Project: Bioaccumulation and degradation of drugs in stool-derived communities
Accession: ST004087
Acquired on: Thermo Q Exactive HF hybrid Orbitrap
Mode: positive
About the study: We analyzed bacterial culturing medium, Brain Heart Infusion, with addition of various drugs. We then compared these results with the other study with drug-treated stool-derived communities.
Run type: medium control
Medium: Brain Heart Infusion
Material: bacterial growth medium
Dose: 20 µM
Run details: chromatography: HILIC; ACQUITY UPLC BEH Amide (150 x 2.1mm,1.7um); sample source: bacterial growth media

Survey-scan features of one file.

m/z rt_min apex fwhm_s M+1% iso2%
227.1521 2.34 1.3e6 2 - -
131.6773 2.34 1.1e6 3 - -
334.1790 2.34 9.0e5 2 - -
679.8585 2.34 6.3e5 2 - -
70.0655 2.34 5.7e5 2 - -
295.1652 2.35 2.8e6 3 - -
300.0414 2.35 1.7e6 3 - -
391.2078 2.35 8.8e5 2 - -
607.3805 2.35 7.9e5 2 - -
171.1129 2.35 6.9e5 2 - -
656.2150 2.35 6.6e5 2 - -
366.2022 2.35 6.4e5 2 - -
728.4052 2.35 5.8e5 4 - -
196.0968 2.36 2.0e6 2 - -
618.2593 2.36 1.7e6 2 - -
227.1390 2.36 1.5e6 2 - -
360.1918 2.36 1.4e6 2 - -
230.1519 2.36 1.2e6 2 - -
359.2287 2.36 9.5e5 3 - -
292.1655 2.36 9.3e5 2 - -
70.0661 2.36 8.2e5 2 - -
102.1280 2.36 8.0e5 3 - -
469.1883 2.36 7.9e5 4 - -
562.2900 2.36 6.9e5 2 - -
327.1427 2.36 5.5e5 3 - -
570.2719 2.36 4.6e5 2 - -
169.0971 2.36 3.9e5 2 - -
330.1659 2.37 4.0e6 4 15 -
203.2231 2.37 3.9e6 2 - -
326.1477 2.37 2.6e6 3 - -
711.3606 2.37 1.8e6 2 62 -
233.0436 2.37 1.7e6 2 - -
550.7925 2.37 1.7e6 2 88 -
239.1137 2.37 1.3e6 2 - -
384.1893 2.37 1.1e6 2 - -
370.1738 2.37 8.6e5 3 - -
600.2458 2.37 7.5e5 2 - -
626.3066 2.37 6.7e5 2 - -
200.1645 2.37 4.1e5 2 - -
144.1018 2.37 3.3e6 2 - -
182.0811 2.37 3.1e6 2 - -
212.1393 2.37 2.1e6 2 - -
356.1583 2.37 2.1e6 2 - -
132.5282 2.37 2.0e6 3 - -
270.1560 2.37 1.7e6 3 - -
160.0969 2.37 1.7e6 2 - -
368.1219 2.37 1.7e6 3 - -
461.2607 2.37 1.6e6 3 - -
631.3445 2.37 1.5e6 2 - -
588.3502 2.37 1.3e6 2 - -
479.2978 2.37 1.2e6 2 - -
397.1848 2.37 9.9e5 2 - -
669.3003 2.37 8.1e5 2 - -
379.2074 2.37 7.0e5 2 - -
350.1735 2.37 4.9e5 2 - -
719.8729 2.37 4.8e5 2 - -
614.3502 2.37 4.2e5 2 - -
360.1319 2.38 3.2e6 2 - -
134.1087 2.38 2.5e6 2 - -
318.2023 2.38 2.3e6 2 - -
346.2335 2.38 2.1e6 3 - -
131.6776 2.38 1.9e6 2 - -
358.1199 2.38 1.6e6 2 - -
132.1153 2.38 1.5e6 2 - -
689.4341 2.38 9.4e5 2 - -
286.1396 2.38 9.1e5 2 - -
403.2549 2.38 7.6e5 1 - -
329.1818 2.39 4.1e6 2 - -
313.1276 2.39 3.5e6 2 - -
320.1636 2.39 3.3e6 2 - -
617.3292 2.39 2.1e6 1 - -
839.4477 2.39 1.7e6 2 - -
104.0708 2.39 1.6e6 3 - -
221.0921 2.39 1.4e6 1 - -
591.2537 2.39 1.2e6 1 - -
547.2970 2.39 1.1e6 3 - -
199.1076 2.39 1.1e6 1 - -
751.3652 2.39 7.5e5 2 - -
373.2447 2.39 5.9e5 2 - -
275.1713 2.39 3.3e6 2 - -
326.2073 2.39 3.3e6 4 - -
281.0645 2.39 1.1e6 2 - -
553.2986 2.40 3.4e6 3 - -
257.1473 2.40 2.2e6 2 - -
821.4387 2.40 1.8e6 3 60 -
462.3034 2.40 4.6e6 2 - -
117.7253 2.40 3.0e6 3 - -
118.4491 2.40 3.0e6 3 - -
443.2860 2.40 2.9e6 2 - -
140.0682 2.40 2.9e6 3 - -
236.1622 2.40 2.4e6 2 - -
198.1236 2.40 9.0e5 3 - -
117.7278 2.42 4.0e6 2 - -
62.0606 2.42 4.3e6 2 - -
292.1655 2.42 4.1e6 2 - -
326.1477 2.42 3.7e6 2 - -
70.0656 2.42 2.3e6 2 - -
181.0972 2.42 2.0e6 2 - -
97.0764 2.42 1.8e6 3 - -
614.3058 2.42 1.6e6 4 - -
600.2466 2.43 3.8e6 2 - -
673.2955 2.43 2.4e6 2 - -
300.1918 2.43 2.0e6 4 - -
64.0382 2.43 1.3e6 2 - -
736.9320 2.43 1.1e6 2 - -
419.7268 2.43 1.1e6 2 - -
399.2605 2.43 6.0e5 2 - -
208.1810 2.44 3.9e6 2 - -
224.1395 2.44 2.6e6 1 - -
805.3914 2.44 2.6e6 2 47 -
510.3292 2.44 1.6e6 2 - -
366.2026 2.44 1.5e6 2 - -
243.1088 2.44 1.4e6 4 - -
145.0973 2.44 1.3e6 2 - -
345.2134 2.44 1.1e6 3 - -
383.2291 2.44 9.7e5 2 - -
380.1934 2.44 7.3e5 2 - -
442.2661 2.44 6.5e5 2 - -
235.1191 2.44 5.9e5 4 - -
102.0553 2.44 3.9e6 2 - -
747.3384 2.44 3.6e6 2 38 -
553.3348 2.44 2.4e6 3 54 -
276.1345 2.44 2.3e6 2 - -
146.0812 2.44 1.9e6 2 - -
417.2135 2.44 1.8e6 3 - -
518.2648 2.44 1.6e6 2 - -
450.2448 2.44 1.5e6 2 - -
61.0112 2.44 1.5e6 2 - -
429.2710 2.44 1.2e6 4 - -
814.4559 2.44 1.2e6 2 - -
254.1614 2.44 1.1e6 2 - -
87.0267 2.44 1.1e6 2 - -
106.0489 2.44 1.0e6 2 - -
352.1869 2.44 6.7e5 4 - -
166.0533 2.44 6.6e5 2 - -
314.2185 2.44 6.5e5 2 - -
134.0314 2.44 6.3e5 2 - -
330.2138 2.44 5.9e5 2 - -
297.1559 2.44 5.7e5 2 - -
275.1029 2.44 4.0e5 2 - -
195.1606 2.45 3.8e6 2 12 -
151.0579 2.45 3.2e6 2 - -
242.1136 2.45 2.1e6 2 - -
796.3639 2.45 1.7e6 2 - -
141.0820 2.45 1.5e6 2 - -
357.1771 2.45 9.9e5 4 - -
401.2873 2.45 9.6e5 2 - -
314.2076 2.45 9.1e5 2 - -
157.1022 2.45 8.9e5 2 - -
148.0428 2.45 8.9e5 2 - -
241.1548 2.45 7.2e5 2 - -
444.2823 2.45 6.0e5 1 - -
114.0664 2.45 5.7e5 3 - -
199.1079 2.45 5.5e5 3 - -
364.1888 2.45 5.4e5 2 - -
473.2978 2.45 5.4e5 2 - -
125.0711 2.45 5.2e5 4 - -
304.1505 2.45 4.3e5 2 - -
121.0843 2.45 3.7e5 3 - -
513.3034 2.45 3.4e5 3 - -
359.1927 2.45 3.4e5 2 - -
316.1984 2.45 3.3e5 2 - -
74.0969 2.46 1.9e6 7 - -
157.0973 2.46 1.9e6 3 - -
221.0922 2.46 1.6e6 3 - -
306.1477 2.46 1.6e6 2 - -
126.1028 2.46 1.3e6 2 - -
698.4081 2.46 9.5e5 3 - -
359.2292 2.46 8.0e5 3 - -
391.2082 2.46 6.4e5 3 - -
300.2030 2.46 6.0e5 2 - -
382.2450 2.46 5.7e5 3 - -
185.0922 2.46 5.7e5 3 - -
456.2822 2.46 5.3e5 3 - -
624.3715 2.46 3.5e5 2 - -
163.3489 2.46 3.2e5 2 - -
72.4882 2.46 2.1e6 2 - -
274.1762 2.46 1.4e6 3 - -
155.0816 2.46 1.2e6 3 - -
72.4895 2.46 1.2e6 2 - -
163.0980 2.46 9.4e5 2 - -
201.1235 2.46 6.5e5 3 - -
326.7052 2.46 6.1e5 1 - -
72.5997 2.46 5.6e5 2 - -
377.1919 2.46 5.2e5 3 - -
84.2664 2.46 4.3e5 2 - -
375.2125 2.46 4.2e5 3 - -
440.2506 2.46 4.2e5 2 - -
350.1732 2.46 3.7e5 3 - -
189.0871 2.46 3.6e5 2 - -
72.6010 2.46 3.2e5 2 - -
281.1497 2.47 4.6e6 3 14 -
330.2026 2.47 2.4e6 3 - -
270.1562 2.47 1.5e6 3 - -
652.9046 2.47 1.5e6 2 - -
357.2133 2.47 1.5e6 3 - -
103.0869 2.47 1.0e6 2 - -
289.1395 2.47 8.6e5 3 - -
163.1023 2.47 6.3e5 2 - -
229.1183 2.47 4.1e5 3 - -
